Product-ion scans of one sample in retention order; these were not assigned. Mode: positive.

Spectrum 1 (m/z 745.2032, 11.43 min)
[123.0464]=25, [137.0627]=10, [181.0897]=11, [197.0840]=15, [237.1184]=16, [255.1290]=15, [295.1629]=11, [329.1704]=13, [385.1952]=13, [409.2841]=20, [438.3048]=12, [467.3242]=17, [467.8302]=11, [496.3469]=13, [525.3723]=12, [679.4813]=12, [725.5179]=10, [745.2020]=999

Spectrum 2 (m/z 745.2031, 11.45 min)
[117.0961]=9, [123.0460]=11, [181.0900]=9, [197.0862]=9, [255.1293]=10, [380.2618]=9, [389.2602]=10, [409.2802]=16, [438.3022]=15, [438.8046]=10, [447.3092]=10, [467.3244]=19, [467.8279]=8, [496.3445]=11, [525.3704]=11, [679.4861]=11, [737.5256]=9, [745.2021]=999

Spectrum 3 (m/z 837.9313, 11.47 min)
[123.0476]=19, [137.0619]=10, [181.0887]=8, [197.0881]=13, [237.1212]=9, [251.1347]=7, [255.1307]=9, [295.1636]=8, [367.1847]=7, [385.1956]=11, [403.2047]=10, [409.2802]=9, [467.3268]=9, [477.2431]=7, [505.2441]=7, [519.3507]=8, [835.4493]=8, [837.9290]=999

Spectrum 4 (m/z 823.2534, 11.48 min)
[99.0838]=7, [123.0468]=13, [137.0620]=8, [195.1058]=7, [197.0860]=11, [209.0848]=13, [255.1297]=8, [329.1700]=7, [385.1962]=14, [403.2084]=12, [409.2846]=9, [438.3028]=10, [467.3268]=9, [468.3186]=9, [497.3356]=7, [774.5539]=13, [774.8898]=11, [823.2531]=999

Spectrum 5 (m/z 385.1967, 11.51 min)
[121.0673]=241, [123.0469]=627, [125.0253]=139, [137.0640]=203, [177.0970]=145, [179.0728]=243, [181.0901]=537, [183.0694]=735, [193.0922]=168, [195.1056]=324, [197.0862]=322, [223.1027]=195, [235.1419]=140, [237.1187]=343, [253.1142]=214, [255.1301]=999, [256.1361]=131, [383.2147]=227

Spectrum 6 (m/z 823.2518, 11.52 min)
[123.0459]=13, [137.0640]=11, [197.0854]=9, [209.0870]=8, [211.1013]=6, [237.1203]=9, [255.1306]=7, [329.1686]=7, [403.2085]=10, [438.3029]=7, [443.2454]=9, [447.3144]=7, [468.3162]=9, [497.3300]=7, [584.4020]=6, [613.9212]=7, [821.4442]=7, [823.2528]=999

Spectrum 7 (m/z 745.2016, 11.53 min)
[380.2578]=7, [389.2643]=8, [409.2791]=10, [409.7820]=6, [438.3010]=16, [438.8070]=8, [447.3082]=7, [467.3245]=15, [467.8255]=7, [496.3463]=13, [496.8488]=7, [525.3704]=10, [554.3882]=9, [563.3993]=7, [621.4409]=6, [679.4835]=8, [737.5232]=11, [745.2018]=999

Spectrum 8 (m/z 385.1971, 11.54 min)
[121.0680]=242, [123.0469]=826, [137.0621]=204, [165.0594]=124, [179.0725]=130, [179.1092]=154, [181.0898]=392, [183.0699]=629, [195.1072]=162, [197.0866]=153, [223.1033]=228, [237.1189]=167, [253.1136]=163, [255.1294]=999, [256.1336]=133, [295.1618]=114, [383.2141]=158, [385.1959]=130

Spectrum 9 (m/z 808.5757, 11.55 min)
[117.0943]=9, [123.0462]=9, [181.0904]=11, [197.0868]=8, [209.0845]=9, [237.1146]=8, [255.1325]=10, [403.2081]=8, [415.2096]=9, [475.3214]=8, [533.3640]=10, [562.3873]=8, [745.2054]=9, [759.5430]=11, [759.8806]=20, [760.2099]=16, [806.3047]=7, [808.5769]=999

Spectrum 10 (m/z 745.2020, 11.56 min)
[123.0474]=8, [137.0625]=6, [380.2593]=11, [389.2657]=7, [409.2827]=10, [409.7833]=7, [438.3040]=13, [447.3087]=10, [467.3253]=14, [467.8279]=7, [496.3475]=13, [496.8508]=7, [525.3710]=10, [554.3922]=7, [621.4379]=6, [679.4817]=9, [737.5238]=9, [745.2025]=999

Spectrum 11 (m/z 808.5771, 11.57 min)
[123.0469]=16, [137.0625]=13, [181.0928]=7, [197.0864]=13, [329.1688]=6, [379.2540]=6, [403.2101]=6, [415.2129]=7, [446.2958]=9, [447.3042]=7, [475.3224]=9, [496.3475]=7, [562.3915]=6, [759.5450]=6, [759.8786]=14, [760.2087]=7, [760.5468]=7, [808.5778]=999

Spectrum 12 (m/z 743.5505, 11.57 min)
[380.2569]=392, [389.2664]=338, [409.2800]=501, [438.3020]=834, [438.8073]=354, [447.3073]=389, [467.3256]=628, [496.3478]=452, [496.8488]=390, [505.3528]=304, [525.3707]=418, [554.3902]=391, [679.4833]=390, [737.5324]=514, [740.2662]=473, [740.5185]=999, [740.7667]=383, [741.6728]=321

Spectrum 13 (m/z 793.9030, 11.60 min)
[123.0470]=15, [137.0630]=9, [181.0918]=12, [193.0900]=12, [197.0853]=17, [255.1295]=11, [325.1714]=9, [403.2097]=11, [409.2799]=10, [424.2816]=8, [438.3042]=8, [467.3245]=9, [511.3523]=9, [744.8685]=36, [745.2012]=60, [745.5403]=32, [745.8774]=24, [793.9026]=999

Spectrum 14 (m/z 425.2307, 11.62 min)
[121.0671]=276, [123.0464]=999, [137.0625]=248, [179.0757]=373, [181.0909]=483, [183.0703]=409, [193.0905]=392, [195.1072]=367, [209.0866]=360, [221.1239]=322, [223.1022]=380, [235.1374]=449, [237.1207]=515, [255.1288]=264, [293.1452]=243, [295.1617]=360, [423.2473]=380, [425.2351]=288

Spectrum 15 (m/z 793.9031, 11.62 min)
[123.0480]=10, [175.1398]=7, [181.0906]=7, [197.0873]=10, [209.0862]=9, [237.1189]=7, [255.1319]=10, [424.2882]=6, [447.3079]=6, [496.3445]=6, [505.3550]=6, [511.3499]=6, [540.3745]=6, [744.8669]=24, [745.2047]=36, [745.5420]=27, [745.8661]=18, [793.9031]=999

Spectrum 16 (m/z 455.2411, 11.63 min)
[121.0672]=206, [123.0468]=999, [137.0635]=422, [179.0737]=280, [181.0904]=571, [193.0916]=429, [195.1075]=409, [209.0870]=780, [223.1004]=344, [235.1402]=259, [237.1192]=421, [249.1192]=209, [255.1310]=296, [267.1331]=333, [295.1641]=236, [307.1628]=199, [325.1738]=222, [455.2379]=238

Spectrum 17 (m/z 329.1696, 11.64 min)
[95.0536]=79, [97.0707]=122, [121.0669]=180, [123.0471]=410, [125.0250]=213, [137.0620]=147, [138.0692]=90, [165.0584]=120, [181.0916]=190, [183.0704]=551, [184.0757]=110, [197.0848]=360, [197.1210]=95, [223.1017]=95, [225.0830]=97, [253.1142]=98, [255.1292]=999, [329.1706]=448

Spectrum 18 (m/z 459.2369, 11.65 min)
[123.0468]=999, [125.0269]=233, [137.0636]=361, [165.0596]=212, [179.0741]=181, [181.0915]=309, [183.0736]=231, [195.1067]=280, [197.0856]=520, [209.0877]=211, [221.1237]=209, [237.1194]=205, [253.1140]=243, [255.1294]=750, [269.1451]=266, [329.1690]=214, [457.2531]=204, [457.3605]=277

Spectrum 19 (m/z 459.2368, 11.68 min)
[123.0471]=999, [137.0634]=544, [179.0769]=183, [181.0923]=373, [183.0694]=551, [193.0901]=203, [195.1075]=311, [197.0856]=578, [209.0861]=242, [223.1015]=232, [237.1178]=404, [251.1355]=215, [253.1158]=191, [255.1313]=803, [269.1452]=426, [325.1729]=190, [329.1678]=292, [457.3567]=235

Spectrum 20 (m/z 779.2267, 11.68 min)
[123.0473]=25, [137.0652]=8, [181.0903]=16, [197.0855]=18, [211.1034]=14, [237.1170]=10, [255.1283]=13, [329.1717]=15, [385.1970]=11, [387.2145]=13, [397.2001]=9, [403.2076]=15, [460.3199]=10, [467.3268]=9, [489.3366]=12, [489.8383]=16, [518.3617]=8, [779.2278]=999

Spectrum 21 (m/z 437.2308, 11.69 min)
[121.0669]=290, [123.0466]=999, [177.0970]=286, [179.0750]=215, [181.0924]=215, [193.0915]=356, [195.1067]=201, [207.1096]=199, [209.0869]=408, [237.1190]=236, [251.1346]=417, [253.1141]=196, [267.1290]=229, [377.2797]=203, [435.2522]=218, [435.2898]=247, [435.3168]=221, [437.2306]=379

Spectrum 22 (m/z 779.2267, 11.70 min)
[123.0474]=28, [137.0625]=13, [181.0915]=12, [193.0930]=10, [197.0880]=19, [223.1044]=7, [237.1189]=8, [283.1237]=7, [329.1726]=9, [365.2075]=7, [387.2092]=10, [403.2081]=9, [415.2115]=8, [438.3055]=8, [460.3179]=8, [467.3213]=9, [496.3452]=8, [779.2275]=999

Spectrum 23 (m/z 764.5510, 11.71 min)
[123.0471]=17, [181.0914]=12, [197.0856]=16, [255.1306]=13, [311.1579]=12, [329.1700]=12, [385.1946]=12, [387.2189]=11, [403.2093]=13, [438.3048]=19, [461.2537]=11, [467.3226]=13, [744.8716]=11, [762.0294]=13, [762.2788]=21, [762.5294]=20, [762.7852]=11, [764.5515]=999

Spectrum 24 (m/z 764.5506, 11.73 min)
[123.0468]=12, [137.0628]=11, [195.1052]=11, [197.0853]=13, [237.1174]=9, [329.1660]=11, [387.2171]=9, [409.2802]=11, [438.3043]=17, [438.8072]=8, [467.3202]=12, [496.3431]=13, [525.3697]=10, [762.0260]=11, [762.2795]=20, [762.5259]=19, [762.7832]=10, [764.5507]=999

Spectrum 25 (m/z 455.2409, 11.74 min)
[123.0468]=999, [137.0613]=385, [179.0734]=252, [181.0898]=438, [183.0686]=257, [187.0424]=233, [193.0913]=372, [197.0880]=247, [209.0857]=670, [221.1236]=238, [223.1026]=342, [237.1185]=370, [251.0984]=249, [255.1312]=320, [267.1309]=256, [295.1622]=229, [325.1755]=259, [455.2384]=225

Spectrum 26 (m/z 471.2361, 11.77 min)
[121.0678]=170, [123.0467]=999, [137.0640]=235, [179.1113]=245, [181.0906]=430, [193.0903]=320, [195.1046]=211, [197.0839]=409, [209.0862]=586, [223.1016]=279, [235.1419]=185, [237.1199]=419, [251.1339]=177, [255.1279]=425, [267.1309]=440, [281.1445]=195, [309.1397]=225, [469.2494]=198

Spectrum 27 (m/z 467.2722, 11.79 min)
[123.0464]=999, [137.0629]=282, [165.0552]=218, [177.0934]=242, [181.0898]=271, [193.0909]=348, [195.1039]=240, [207.1048]=222, [209.0851]=571, [221.1228]=294, [223.0994]=283, [235.1380]=359, [237.1170]=498, [267.1281]=259, [277.1495]=325, [279.1332]=244, [279.1631]=237, [465.2589]=531

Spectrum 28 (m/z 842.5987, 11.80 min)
[123.0454]=22, [137.0620]=10, [181.0921]=15, [195.1060]=9, [197.0845]=20, [209.0860]=16, [211.1006]=13, [237.1172]=11, [251.1392]=12, [255.1266]=12, [271.1275]=13, [283.1234]=10, [403.2054]=9, [468.3116]=10, [496.3465]=9, [793.8987]=10, [839.4600]=10, [842.5995]=999

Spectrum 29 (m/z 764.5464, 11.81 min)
[197.0843]=7, [380.2573]=9, [409.2783]=11, [438.3023]=13, [447.3043]=8, [467.3199]=16, [467.8258]=7, [496.3437]=12, [496.8471]=6, [505.3510]=7, [525.3663]=10, [525.8674]=6, [554.3869]=8, [563.3937]=6, [679.4764]=8, [737.5182]=10, [762.2825]=7, [764.5457]=999

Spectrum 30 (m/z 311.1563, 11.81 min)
[121.0668]=121, [123.0468]=254, [125.0282]=99, [179.0723]=128, [181.0884]=999, [183.0686]=287, [193.0919]=161, [195.1026]=111, [223.1022]=77, [235.1378]=72, [251.1360]=83, [253.1116]=111, [253.1502]=113, [255.1310]=74, [281.1097]=66, [309.1385]=226, [309.1774]=189, [311.1590]=156

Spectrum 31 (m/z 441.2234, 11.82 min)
[121.0662]=243, [123.0460]=999, [137.0613]=426, [181.0902]=442, [183.0683]=195, [193.0881]=277, [195.1061]=311, [197.0847]=252, [209.0843]=399, [223.1013]=226, [235.1376]=248, [237.1179]=408, [237.1562]=235, [251.1315]=270, [253.1135]=232, [255.1280]=465, [295.1605]=225, [439.2413]=343

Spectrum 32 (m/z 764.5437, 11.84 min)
[123.0456]=6, [197.0838]=8, [255.1271]=7, [380.2556]=10, [389.2618]=9, [409.2750]=14, [438.3002]=13, [447.3077]=7, [467.3206]=12, [467.8222]=9, [496.3434]=10, [525.3632]=7, [525.8666]=6, [554.3856]=10, [554.8896]=7, [583.4059]=6, [737.5219]=7, [764.5439]=999

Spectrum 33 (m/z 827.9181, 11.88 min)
[115.0790]=7, [123.0453]=15, [137.0612]=13, [193.0902]=12, [195.1044]=11, [197.0862]=7, [255.1263]=8, [271.1246]=8, [383.1787]=7, [385.1938]=9, [387.2086]=7, [417.2756]=9, [438.2990]=10, [533.3638]=11, [764.5379]=10, [764.8732]=9, [825.4243]=10, [827.9176]=999

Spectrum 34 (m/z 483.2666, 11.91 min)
[123.0453]=999, [163.0770]=299, [177.0915]=283, [179.0718]=369, [181.0888]=687, [183.0668]=299, [193.0910]=500, [195.1048]=466, [197.0838]=546, [209.0830]=619, [223.1001]=451, [235.1368]=405, [237.1163]=658, [251.1312]=426, [255.1261]=291, [295.1575]=409, [481.2606]=438, [483.2651]=476

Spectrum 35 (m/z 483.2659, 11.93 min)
[123.0447]=999, [177.0934]=318, [179.1101]=410, [181.0883]=713, [183.0667]=307, [193.0883]=340, [195.1040]=420, [197.0822]=571, [209.0833]=489, [223.0989]=399, [235.1368]=334, [237.1165]=842, [251.1326]=389, [255.1265]=326, [295.1578]=294, [481.2518]=345, [481.2885]=341, [483.2668]=358

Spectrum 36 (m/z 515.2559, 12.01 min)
[123.0450]=999, [137.0599]=741, [177.0917]=310, [179.0717]=401, [181.0894]=661, [183.0667]=344, [195.1016]=501, [197.0836]=613, [209.0844]=358, [211.0982]=320, [221.1208]=333, [223.0975]=388, [237.1136]=416, [251.1327]=297, [255.1264]=622, [267.1256]=384, [311.1539]=360, [325.1681]=317

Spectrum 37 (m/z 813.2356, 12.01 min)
[123.0448]=24, [137.0607]=13, [181.0873]=15, [195.1039]=12, [197.0843]=28, [209.0827]=15, [223.1012]=12, [237.1146]=22, [255.1257]=17, [271.1198]=11, [329.1643]=14, [425.2249]=12, [455.2277]=12, [511.3466]=11, [764.5392]=14, [764.8665]=11, [811.4363]=13, [813.2369]=999

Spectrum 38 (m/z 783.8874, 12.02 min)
[123.0450]=31, [137.0592]=22, [181.0871]=21, [193.0891]=12, [195.1021]=16, [197.0833]=22, [209.0831]=17, [211.0984]=12, [223.0974]=12, [255.1246]=22, [271.1208]=13, [329.1644]=15, [380.2542]=20, [409.2706]=14, [438.2967]=20, [496.3382]=19, [764.2047]=19, [783.8857]=999

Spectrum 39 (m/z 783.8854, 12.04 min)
[123.0443]=29, [181.0880]=15, [195.1040]=10, [197.0821]=19, [237.1127]=15, [255.1259]=14, [311.1548]=10, [329.1622]=13, [380.2516]=12, [409.2744]=11, [438.2942]=18, [467.3172]=13, [496.3362]=14, [525.3607]=10, [737.5139]=14, [781.4315]=9, [781.7280]=10, [783.8836]=999

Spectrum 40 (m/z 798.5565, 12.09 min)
[123.0447]=29, [137.0597]=20, [181.0859]=19, [193.0845]=12, [197.0803]=17, [209.0819]=16, [235.1332]=10, [237.1121]=14, [255.1243]=15, [267.1287]=9, [271.1224]=9, [325.1666]=10, [329.1635]=13, [415.1989]=10, [443.2296]=11, [467.3112]=11, [554.3733]=10, [798.5549]=999

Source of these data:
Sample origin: Mus musculus
Acquired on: maXis
Preparation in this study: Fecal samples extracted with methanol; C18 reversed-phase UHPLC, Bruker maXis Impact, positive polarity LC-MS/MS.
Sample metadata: material: feces; method: C18 RP-UHPLC, positive mode, maXis Impact; extract: methanol
Project: SEED Mouse Fecal
